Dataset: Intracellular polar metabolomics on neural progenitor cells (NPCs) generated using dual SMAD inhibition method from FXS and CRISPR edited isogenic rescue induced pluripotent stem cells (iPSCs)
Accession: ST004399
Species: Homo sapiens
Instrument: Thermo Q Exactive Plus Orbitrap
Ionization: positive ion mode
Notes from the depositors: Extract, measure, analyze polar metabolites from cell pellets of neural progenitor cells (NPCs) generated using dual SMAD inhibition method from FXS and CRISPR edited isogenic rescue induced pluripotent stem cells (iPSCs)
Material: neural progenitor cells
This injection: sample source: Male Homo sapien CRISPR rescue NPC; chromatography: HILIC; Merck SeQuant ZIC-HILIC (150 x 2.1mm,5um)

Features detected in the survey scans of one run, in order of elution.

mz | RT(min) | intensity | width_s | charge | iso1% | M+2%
115.123 | 2.88 | 6.0e4 | 9 | - | - | -
296.044 | 2.90 | 9.8e4 | 19 | - | - | -
168.123 | 2.90 | 7.7e4 | 13 | - | - | -
119.118 | 2.90 | 7.2e4 | 9 | - | - | -
160.061 | 2.90 | 5.6e4 | 12 | - | - | -
206.139 | 2.92 | 3.8e5 | 17 | - | - | -
298.097 | 2.92 | 3.5e5 | 19 | - | - | -
166.040 | 2.92 | 7.2e4 | 26 | - | - | -
341.061 | 2.92 | 6.9e4 | 9 | - | - | -
349.183 | 2.95 | 1.6e5 | 65 | - | - | -
221.017 | 2.95 | 1.5e5 | 23 | - | - | -
178.114 | 2.95 | 1.4e5 | 36 | - | - | -
190.050 | 2.95 | 1.1e5 | 35 | - | - | -
240.143 | 2.95 | 7.7e4 | 164 | - | - | -
223.015 | 2.95 | 7.5e4 | 13 | - | - | -
177.102 | 2.95 | 5.4e4 | 9 | - | - | -
358.207 | 2.97 | 2.7e5 | 52 | - | - | -
402.233 | 2.97 | 2.3e5 | 53 | - | - | -
304.300 | 2.97 | 1.6e5 | 23 | - | - | -
240.152 | 2.97 | 1.5e5 | 89 | - | - | -
423.162 | 2.97 | 1.5e5 | 49 | - | - | -
301.205 | 2.97 | 1.2e5 | 37 | - | - | -
182.084 | 2.97 | 1.1e5 | 69 | - | - | -
410.186 | 2.97 | 1.1e5 | 47 | - | - | -
177.095 | 2.97 | 9.1e4 | 172 | - | - | -
326.181 | 2.97 | 6.4e4 | 35 | - | - | -
136.076 | 2.97 | 5.6e4 | 22 | - | - | -
171.185 | 3.00 | 1.2e5 | 29 | - | - | -
761.392 | 3.00 | 5.9e4 | 16 | - | - | -
305.157 | 3.02 | 3.7e5 | 62 | - | - | -
546.487 | 3.02 | 1.0e5 | 89 | - | - | -
175.097 | 3.02 | 1.0e5 | 89 | - | - | -
208.022 | 3.02 | 6.5e4 | 22 | - | - | -
106.053 | 3.02 | 6.0e4 | 29 | - | - | -
233.078 | 3.04 | 2.9e5 | 106 | - | - | -
379.136 | 3.04 | 1.9e5 | 65 | - | - | -
178.098 | 3.04 | 8.6e4 | 20 | - | - | -
140.070 | 3.04 | 8.2e4 | 9 | - | - | -
164.057 | 3.04 | 5.5e4 | 19 | - | - | -
130.050 | 3.04 | 5.3e4 | 10 | - | - | -
648.379 | 3.04 | 5.2e4 | 9 | - | - | -
341.180 | 3.07 | 7.9e4 | 40 | - | - | -
262.134 | 3.07 | 5.5e4 | 14 | - | - | -
254.159 | 3.09 | 1.5e5 | 63 | - | - | -
87.044 | 3.09 | 1.4e5 | 83 | - | - | -
122.096 | 3.09 | 5.6e4 | 12 | - | - | -
75.056 | 3.09 | 5.5e4 | 45 | - | - | -
150.128 | 3.12 | 1.8e5 | 49 | - | - | -
335.110 | 3.14 | 2.0e5 | 79 | - | - | -
228.232 | 3.14 | 1.4e5 | 187 | - | - | -
208.154 | 3.14 | 8.5e4 | 19 | - | - | -
355.063 | 3.14 | 8.3e4 | 10 | - | - | -
180.088 | 3.14 | 7.1e4 | 78 | - | - | -
122.086 | 3.16 | 8.2e4 | 19 | - | - | -
400.243 | 3.16 | 5.3e4 | 7 | - | - | -
297.154 | 3.19 | 1.5e5 | 60 | - | - | -
384.222 | 3.19 | 8.7e4 | 42 | - | - | -
186.222 | 3.19 | 8.1e4 | 24 | - | - | -
550.628 | 3.19 | 7.8e4 | 101 | - | - | -
154.050 | 3.19 | 6.1e4 | 17 | - | - | -
312.165 | 3.19 | 5.2e4 | 16 | - | - | -
282.154 | 3.19 | 5.1e4 | 19 | - | - | -
131.070 | 3.19 | 5.0e4 | 17 | - | - | -
319.115 | 3.21 | 1.9e5 | 52 | - | - | -
305.099 | 3.21 | 1.9e5 | 62 | - | - | -
179.119 | 3.21 | 1.4e5 | 29 | - | - | -
368.425 | 3.21 | 1.2e5 | 128 | - | - | -
209.095 | 3.21 | 8.4e4 | 37 | - | - | -
250.987 | 3.21 | 8.2e4 | 122 | - | - | -
259.115 | 3.21 | 7.7e4 | 85 | - | - | -
356.191 | 3.21 | 6.6e4 | 23 | - | - | -
195.088 | 3.21 | 6.2e4 | 11 | - | - | -
198.149 | 3.21 | 6.2e4 | 73 | - | - | -
498.239 | 3.21 | 5.8e4 | 23 | - | - | -
257.149 | 3.21 | 5.5e4 | 23 | - | - | -
178.114 | 3.23 | 2.7e5 | 10 | - | - | -
284.170 | 3.23 | 2.5e5 | 67 | - | - | -
275.089 | 3.23 | 1.5e5 | 69 | - | - | -
124.052 | 3.23 | 6.4e4 | 13 | - | - | -
208.133 | 3.23 | 6.4e4 | 9 | - | - | -
310.114 | 3.23 | 6.1e4 | 32 | - | - | -
314.180 | 3.26 | 2.3e5 | 65 | - | - | -
256.175 | 3.26 | 1.8e5 | 57 | - | - | -
222.112 | 3.26 | 1.2e5 | 105 | - | - | -
223.117 | 3.26 | 1.0e5 | 82 | - | - | -
97.040 | 3.26 | 8.5e4 | 23 | - | - | -
248.077 | 3.26 | 7.5e4 | 129 | - | - | -
207.028 | 3.26 | 6.7e4 | 52 | - | - | -
235.118 | 3.26 | 6.7e4 | 32 | - | - | -
193.155 | 3.26 | 5.3e4 | 6 | - | - | -
139.098 | 3.26 | 5.3e4 | 14 | - | - | -
175.108 | 3.26 | 4.7e4 | 13 | - | - | -
167.093 | 3.28 | 2.1e5 | 30 | - | - | -
263.081 | 3.33 | 9.7e4 | 138 | - | - | -
261.121 | 3.33 | 6.4e4 | 106 | - | - | -
672.408 | 3.33 | 5.2e4 | 7 | - | - | -
119.049 | 3.35 | 2.7e5 | 49 | - | - | -
118.082 | 3.35 | 1.2e5 | 75 | - | - | -
112.076 | 3.35 | 1.0e5 | 79 | - | - | -
170.092 | 3.35 | 9.3e4 | 32 | - | - | -
122.077 | 3.35 | 8.6e4 | 39 | - | - | -
278.108 | 3.35 | 8.2e4 | 63 | - | - | -
136.076 | 3.35 | 5.9e4 | 10 | - | - | -
306.160 | 3.35 | 5.8e4 | 17 | - | - | -
178.198 | 3.35 | 4.9e4 | 20 | - | - | -
319.136 | 3.38 | 1.0e5 | 70 | - | - | -
182.092 | 3.38 | 7.1e4 | 43 | - | - | -
120.081 | 3.38 | 6.2e4 | 10 | - | - | -
252.048 | 3.38 | 6.0e4 | 20 | - | - | -
130.086 | 3.40 | 3.6e5 | 65 | - | - | -
196.133 | 3.40 | 1.6e5 | 45 | - | - | -
200.184 | 3.40 | 1.2e5 | 178 | - | - | -
275.110 | 3.40 | 1.1e5 | 81 | - | - | -
673.340 | 3.40 | 6.6e4 | 13 | - | - | -
284.331 | 3.40 | 6.4e4 | 49 | - | - | -
176.038 | 3.40 | 6.3e4 | 26 | - | - | -
239.248 | 3.40 | 5.5e4 | 20 | - | - | -
784.583 | 3.40 | 4.7e4 | 11 | - | - | -
261.130 | 3.43 | 4.1e5 | 80 | - | - | -
217.104 | 3.43 | 2.7e5 | 75 | - | - | -
253.128 | 3.43 | 2.3e5 | 79 | - | - | -
291.084 | 3.43 | 2.0e5 | 88 | - | - | -
119.086 | 3.43 | 8.9e4 | 134 | - | - | -
204.138 | 3.43 | 8.3e4 | 10 | - | - | -
261.073 | 3.43 | 7.0e4 | 65 | - | - | -
717.367 | 3.43 | 6.6e4 | 9 | - | - | -
490.285 | 3.43 | 6.2e4 | 7 | - | - | -
106.053 | 3.43 | 6.2e4 | 20 | - | - | -
103.123 | 3.43 | 6.1e4 | 19 | - | - | -
196.108 | 3.43 | 6.0e4 | 19 | - | - | -
225.123 | 3.43 | 5.6e4 | 23 | - | - | -
193.002 | 3.43 | 4.4e4 | 10 | - | - | -
150.077 | 3.45 | 2.0e5 | 60 | - | - | -
158.117 | 3.45 | 6.1e4 | 19 | - | - | -
71.061 | 3.45 | 5.8e4 | 10 | - | - | -
295.201 | 3.45 | 5.3e4 | 13 | - | - | -
160.076 | 3.47 | 1.5e5 | 52 | - | - | -
188.092 | 3.47 | 1.2e5 | 167 | - | - | -
170.117 | 3.47 | 7.9e4 | 43 | - | - | -
255.243 | 3.47 | 7.8e4 | 171 | - | - | -
119.060 | 3.47 | 6.5e4 | 32 | - | - | -
179.119 | 3.50 | 1.6e5 | 29 | - | - | -
335.130 | 3.50 | 9.7e4 | 56 | - | - | -
207.088 | 3.50 | 5.7e4 | 30 | - | - | -
103.087 | 3.50 | 5.5e4 | 16 | - | - | -
154.050 | 3.52 | 5.6e4 | 23 | - | - | -
384.222 | 3.52 | 5.3e4 | 13 | - | - | -
123.079 | 3.52 | 5.1e4 | 22 | - | - | -
245.149 | 3.52 | 4.6e4 | 7 | - | - | -
207.017 | 3.55 | 1.1e5 | 122 | - | - | -
108.081 | 3.55 | 7.0e4 | 35 | - | - | -
400.243 | 3.55 | 6.5e4 | 134 | - | - | -
154.072 | 3.55 | 5.0e4 | 12 | - | - | -
124.052 | 3.55 | 4.8e4 | 10 | - | - | -
270.154 | 3.57 | 9.9e4 | 82 | - | - | -
187.144 | 3.57 | 7.2e4 | 72 | - | - | -
122.096 | 3.57 | 6.3e4 | 26 | - | - | -
168.076 | 3.57 | 5.2e4 | 19 | - | - | -
176.875 | 3.57 | 4.4e4 | 20 | - | - | -
210.124 | 3.59 | 6.1e4 | 23 | - | - | -
223.154 | 3.59 | 6.0e4 | 17 | - | - | -
137.107 | 3.59 | 5.7e4 | 27 | - | - | -
93.045 | 3.62 | 6.7e4 | 12 | - | - | -
198.112 | 3.62 | 6.4e4 | 16 | - | - | -
158.173 | 3.62 | 6.3e4 | 19 | - | - | -
608.385 | 3.62 | 5.2e4 | 24 | - | - | -
156.065 | 3.62 | 4.3e4 | 10 | - | - | -
161.096 | 3.64 | 8.7e4 | 177 | - | - | -
127.039 | 3.64 | 8.4e4 | 132 | - | - | -
222.116 | 3.64 | 8.3e4 | 32 | - | - | -
122.086 | 3.64 | 7.7e4 | 22 | - | - | -
136.067 | 3.64 | 4.7e4 | 13 | - | - | -
124.039 | 3.67 | 1.0e5 | 184 | - | - | -
100.051 | 3.67 | 4.6e4 | 17 | - | - | -
134.081 | 3.69 | 2.2e5 | 86 | - | - | -
247.057 | 3.69 | 1.1e5 | 118 | - | - | -
313.175 | 3.69 | 8.6e4 | 137 | - | - | -
259.190 | 3.69 | 6.8e4 | 13 | - | - | -
223.165 | 3.69 | 6.0e4 | 26 | - | - | -
96.064 | 3.69 | 5.3e4 | 10 | - | - | -
177.139 | 3.71 | 9.1e4 | 53 | - | - | -
139.098 | 3.71 | 6.5e4 | 19 | - | - | -
178.147 | 3.71 | 6.1e4 | 16 | - | - | -
430.264 | 3.71 | 5.4e4 | 9 | - | - | -
203.139 | 3.71 | 5.2e4 | 14 | - | - | -
169.133 | 3.74 | 6.6e4 | 36 | - | - | -
191.092 | 3.76 | 5.1e4 | 10 | - | - | -
154.053 | 3.79 | 1.4e5 | 95 | - | - | -
220.040 | 3.79 | 7.9e4 | 46 | - | - | -
181.108 | 3.79 | 5.7e4 | 16 | - | - | -
384.222 | 3.79 | 5.7e4 | 10 | - | - | -
231.084 | 3.81 | 1.0e5 | 88 | - | - | -
168.065 | 3.83 | 4.4e5 | 19 | 1 | 12 | -
118.082 | 3.83 | 1.0e5 | 30 | - | - | -
179.119 | 3.83 | 7.7e4 | 17 | - | - | -
225.123 | 3.83 | 6.1e4 | 35 | - | - | -
214.099 | 3.83 | 6.0e4 | 16 | - | - | -
160.901 | 3.83 | 5.5e4 | 16 | - | - | -
206.129 | 3.83 | 5.1e4 | 26 | - | - | -
355.367 | 3.83 | 5.0e4 | 10 | - | - | -
209.128 | 3.83 | 4.9e4 | 9 | - | - | -
105.111 | 3.86 | 3.9e5 | 191 | - | - | -
209.102 | 3.86 | 1.8e5 | 62 | - | - | -
87.056 | 3.86 | 1.2e5 | 95 | - | - | -
122.060 | 3.86 | 9.3e4 | 62 | - | - | -
112.112 | 3.86 | 5.5e4 | 9 | - | - | -
232.118 | 3.86 | 5.4e4 | 14 | - | - | -
383.217 | 3.88 | 8.7e4 | 180 | - | - | -
111.044 | 3.88 | 5.7e4 | 7 | - | - | -
164.070 | 3.88 | 4.9e4 | 10 | - | - | -
221.092 | 3.91 | 6.7e4 | 10 | - | - | -
416.373 | 3.91 | 5.7e4 | 16 | - | - | -
203.121 | 3.91 | 5.5e4 | 26 | - | - | -
206.092 | 3.91 | 4.4e4 | 13 | - | - | -
154.072 | 3.93 | 6.5e4 | 50 | - | - | -
144.927 | 3.93 | 5.5e4 | 13 | - | - | -
284.196 | 3.93 | 4.9e4 | 7 | - | - | -
137.071 | 3.95 | 2.0e5 | 116 | - | - | -
169.072 | 3.95 | 1.5e5 | 96 | - | - | -
279.093 | 3.95 | 1.3e5 | 180 | - | - | -
242.284 | 3.95 | 9.4e4 | 152 | - | - | -
164.118 | 3.95 | 7.8e4 | 39 | - | - | -
270.109 | 3.95 | 5.8e4 | 20 | - | - | -
239.248 | 3.95 | 4.9e4 | 12 | - | - | -
150.077 | 3.98 | 1.9e5 | 30 | - | - | -
140.070 | 3.98 | 1.1e5 | 27 | - | - | -
193.002 | 3.98 | 5.9e4 | 10 | - | - | -
100.051 | 3.98 | 5.7e4 | 27 | - | - | -
156.077 | 3.98 | 5.6e4 | 20 | - | - | -
145.985 | 3.98 | 5.3e4 | 43 | - | - | -
128.090 | 3.98 | 5.2e4 | 40 | - | - | -
156.065 | 3.98 | 5.2e4 | 17 | - | - | -
236.072 | 3.98 | 4.8e4 | 9 | - | - | -
172.133 | 3.98 | 4.3e4 | 10 | - | - | -
85.029 | 4.00 | 1.3e5 | 22 | - | - | -
115.050 | 4.00 | 8.3e4 | 148 | - | - | -
138.091 | 4.00 | 6.8e4 | 92 | - | - | -
207.087 | 4.00 | 6.1e4 | 19 | - | - | -
91.055 | 4.03 | 4.1e5 | 9 | - | - | -
232.166 | 4.03 | 9.5e4 | 13 | - | - | -
233.151 | 4.03 | 7.3e4 | 16 | - | - | -
219.123 | 4.03 | 6.6e4 | 19 | - | - | -
217.118 | 4.03 | 5.0e4 | 16 | - | - | -
168.138 | 4.03 | 4.3e4 | 12 | - | - | -
144.102 | 4.05 | 2.9e5 | 37 | - | - | -
158.117 | 4.05 | 6.4e4 | 35 | - | - | -
195.076 | 4.05 | 4.8e4 | 13 | - | - | -
234.185 | 4.07 | 6.9e4 | 19 | - | - | -
156.102 | 4.07 | 4.8e4 | 13 | - | - | -
122.086 | 4.10 | 7.0e4 | 24 | - | - | -
245.113 | 4.10 | 6.3e4 | 12 | - | - | -
421.173 | 4.10 | 5.4e4 | 16 | - | - | -
212.139 | 4.10 | 5.3e4 | 19 | - | - | -
186.221 | 4.10 | 4.8e4 | 7 | - | - | -
82.066 | 4.10 | 4.5e4 | 12 | - | - | -
195.088 | 4.10 | 4.2e4 | 12 | - | - | -
182.117 | 4.12 | 6.5e4 | 9 | - | - | -
245.149 | 4.12 | 5.2e4 | 13 | - | - | -
203.139 | 4.12 | 4.8e4 | 27 | - | - | -
236.091 | 4.12 | 4.8e4 | 14 | - | - | -
158.040 | 4.15 | 5.3e4 | 16 | - | - | -
75.056 | 4.15 | 5.1e4 | 13 | - | - | -
209.095 | 4.17 | 7.4e4 | 45 | - | - | -
119.060 | 4.17 | 6.9e4 | 43 | - | - | -
71.061 | 4.17 | 6.2e4 | 10 | - | - | -
108.081 | 4.17 | 6.1e4 | 43 | - | - | -
164.056 | 4.17 | 5.7e4 | 27 | - | - | -
221.092 | 4.17 | 5.0e4 | 12 | - | - | -
257.149 | 4.19 | 8.5e4 | 63 | - | - | -
135.092 | 4.19 | 6.9e4 | 26 | - | - | -
161.071 | 4.19 | 6.6e4 | 95 | - | - | -
132.056 | 4.19 | 5.2e4 | 20 | - | - | -
166.040 | 4.19 | 5.1e4 | 9 | - | - | -
136.076 | 4.22 | 7.3e4 | 55 | - | - | -
236.072 | 4.22 | 4.7e4 | 7 | - | - | -
74.061 | 4.24 | 2.7e5 | 190 | - | - | -
159.149 | 4.24 | 2.2e5 | 20 | - | - | -
138.066 | 4.24 | 1.9e5 | 178 | - | - | -
215.103 | 4.24 | 1.1e5 | 124 | - | - | -
177.138 | 4.24 | 7.7e4 | 34 | - | - | -
196.097 | 4.24 | 5.3e4 | 10 | - | - | -
227.139 | 4.24 | 4.7e4 | 9 | - | - | -
142.050 | 4.27 | 1.6e5 | 169 | - | - | -
180.102 | 4.27 | 1.0e5 | 86 | - | - | -
191.048 | 4.27 | 1.0e5 | 26 | - | - | -
111.044 | 4.27 | 6.3e4 | 24 | - | - | -
128.107 | 4.27 | 5.3e4 | 9 | - | - | -
222.116 | 4.29 | 1.7e5 | 24 | - | - | -
118.082 | 4.29 | 1.2e5 | 33 | - | - | -
122.077 | 4.29 | 6.8e4 | 43 | - | - | -
142.123 | 4.29 | 5.2e4 | 14 | - | - | -
127.058 | 4.31 | 1.4e5 | 177 | - | - | -
251.069 | 4.31 | 6.2e4 | 19 | - | - | -
207.076 | 4.31 | 5.7e4 | 39 | - | - | -
184.144 | 4.31 | 5.1e4 | 16 | - | - | -
235.117 | 4.31 | 4.1e4 | 11 | - | - | -
138.055 | 4.34 | 1.6e5 | 32 | - | - | -
170.065 | 4.34 | 1.3e5 | 159 | - | - | -
182.048 | 4.34 | 9.4e4 | 108 | - | - | -
89.071 | 4.34 | 9.2e4 | 165 | - | - | -
284.331 | 4.34 | 7.2e4 | 42 | - | - | -
130.050 | 4.34 | 7.0e4 | 20 | - | - | -
154.050 | 4.34 | 6.7e4 | 43 | - | - | -
195.088 | 4.34 | 6.5e4 | 13 | - | - | -
629.314 | 4.34 | 5.8e4 | 22 | - | - | -
206.067 | 4.34 | 5.7e4 | 33 | - | - | -
206.129 | 4.34 | 5.7e4 | 26 | - | - | -
194.067 | 4.34 | 5.6e4 | 16 | - | - | -
319.115 | 4.34 | 5.4e4 | 11 | - | - | -
170.092 | 4.34 | 5.2e4 | 9 | - | - | -
332.331 | 4.36 | 1.4e5 | 11 | - | - | -
278.247 | 4.36 | 9.9e4 | 144 | - | - | -
213.159 | 4.36 | 9.0e4 | 170 | - | - | -
206.117 | 4.36 | 8.7e4 | 101 | - | - | -
96.064 | 4.36 | 6.6e4 | 30 | - | - | -
169.133 | 4.36 | 6.2e4 | 29 | - | - | -
297.154 | 4.36 | 5.8e4 | 7 | - | - | -
166.134 | 4.36 | 4.6e4 | 14 | - | - | -
91.055 | 4.38 | 3.1e5 | 17 | - | - | -
298.095 | 4.38 | 5.8e4 | 19 | - | - | -
322.134 | 4.38 | 4.9e4 | 20 | - | - | -
160.097 | 4.41 | 1.8e5 | 40 | - | - | -
165.066 | 4.41 | 1.0e5 | 149 | - | - | -
365.207 | 4.41 | 9.1e4 | 161 | - | - | -
258.074 | 4.43 | 2.9e5 | 19 | - | - | -
200.092 | 4.43 | 1.8e5 | 33 | - | - | -
324.091 | 4.43 | 1.3e5 | 23 | - | - | -
156.102 | 4.43 | 8.3e4 | 40 | - | - | -
116.034 | 4.43 | 8.2e4 | 19 | - | - | -
106.053 | 4.43 | 8.0e4 | 55 | - | - | -
171.138 | 4.43 | 6.4e4 | 88 | - | - | -
150.077 | 4.46 | 2.4e5 | 30 | - | - | -
221.115 | 4.46 | 2.3e5 | 20 | - | - | -
264.081 | 4.46 | 2.2e5 | 21 | - | - | -
72.045 | 4.46 | 1.1e5 | 27 | - | - | -
235.080 | 4.46 | 1.0e5 | 79 | - | - | -
405.199 | 4.46 | 9.6e4 | 155 | - | - | -
248.170 | 4.46 | 9.5e4 | 131 | - | - | -
134.071 | 4.46 | 7.8e4 | 121 | - | - | -
168.102 | 4.46 | 5.9e4 | 16 | - | - | -
222.149 | 4.46 | 5.6e4 | 13 | - | - | -
232.082 | 4.46 | 5.4e4 | 14 | - | - | -
220.109 | 4.48 | 3.3e5 | 20 | - | - | -
245.095 | 4.48 | 3.3e5 | 21 | 1 | 18 | -
134.118 | 4.48 | 2.4e5 | 16 | - | - | -
124.076 | 4.48 | 1.7e5 | 50 | - | - | -
204.087 | 4.48 | 1.5e5 | 184 | - | - | -
174.112 | 4.48 | 1.1e5 | 34 | - | - | -
227.085 | 4.48 | 6.6e4 | 13 | - | - | -
230.140 | 4.50 | 2.4e5 | 250 | - | - | -
137.059 | 4.50 | 2.3e5 | 82 | - | - | -
118.082 | 4.50 | 1.3e5 | 45 | - | - | -
161.128 | 4.50 | 7.4e4 | 16 | - | - | -
207.124 | 4.50 | 6.8e4 | 73 | - | - | -
181.141 | 4.50 | 6.0e4 | 7 | - | - | -
203.103 | 4.50 | 5.7e4 | 17 | - | - | -
164.070 | 4.50 | 5.5e4 | 14 | - | - | -
209.128 | 4.50 | 5.2e4 | 14 | - | - | -
237.123 | 4.50 | 4.9e4 | 14 | - | - | -
143.154 | 4.53 | 3.8e5 | 26 | - | - | -
137.071 | 4.53 | 2.4e5 | 70 | - | - | -
227.102 | 4.53 | 8.3e4 | 42 | - | - | -
231.084 | 4.53 | 7.8e4 | 24 | - | - | -
179.092 | 4.53 | 7.5e4 | 88 | - | - | -
369.149 | 4.53 | 6.0e4 | 14 | - | - | -
245.113 | 4.53 | 4.8e4 | 20 | - | - | -
232.040 | 4.55 | 2.6e5 | 55 | - | - | -
174.128 | 4.55 | 1.1e5 | 184 | - | - | -
190.097 | 4.55 | 1.1e5 | 170 | - | - | -
137.107 | 4.55 | 7.9e4 | 96 | - | - | -
164.082 | 4.55 | 7.9e4 | 132 | - | - | -
254.159 | 4.55 | 7.9e4 | 13 | - | - | -
176.875 | 4.55 | 7.3e4 | 19 | - | - | -
402.233 | 4.55 | 5.6e4 | 13 | - | - | -
223.125 | 4.55 | 5.4e4 | 11 | - | - | -
136.097 | 4.55 | 4.7e4 | 11 | - | - | -
178.072 | 4.58 | 1.1e5 | 99 | - | - | -
179.081 | 4.58 | 9.7e4 | 114 | - | - | -
85.040 | 4.58 | 7.4e4 | 14 | - | - | -
128.090 | 4.58 | 7.0e4 | 9 | - | - | -
136.056 | 4.58 | 7.0e4 | 16 | - | - | -
103.087 | 4.58 | 6.8e4 | 23 | - | - | -
183.076 | 4.58 | 6.7e4 | 23 | - | - | -
230.102 | 4.58 | 6.4e4 | 19 | - | - | -
101.071 | 4.60 | 2.1e5 | 136 | - | - | -
126.091 | 4.60 | 7.2e4 | 118 | - | - | -
207.087 | 4.60 | 5.6e4 | 16 | - | - | -
173.092 | 4.62 | 1.1e5 | 72 | - | - | -
132.066 | 4.62 | 1.1e5 | 59 | - | - | -
131.082 | 4.62 | 9.6e4 | 76 | - | - | -
275.089 | 4.62 | 6.4e4 | 11 | - | - | -
258.170 | 4.65 | 1.3e5 | 14 | - | - | -
135.092 | 4.65 | 6.2e4 | 34 | - | - | -
141.066 | 4.67 | 2.1e5 | 254 | - | - | -
112.040 | 4.67 | 1.7e5 | 147 | - | - | -
200.237 | 4.67 | 1.1e5 | 151 | - | - | -
170.096 | 4.67 | 9.7e4 | 158 | - | - | -
196.097 | 4.67 | 7.0e4 | 22 | - | - | -
122.077 | 4.67 | 7.0e4 | 49 | - | - | -
129.055 | 4.67 | 6.3e4 | 9 | - | - | -
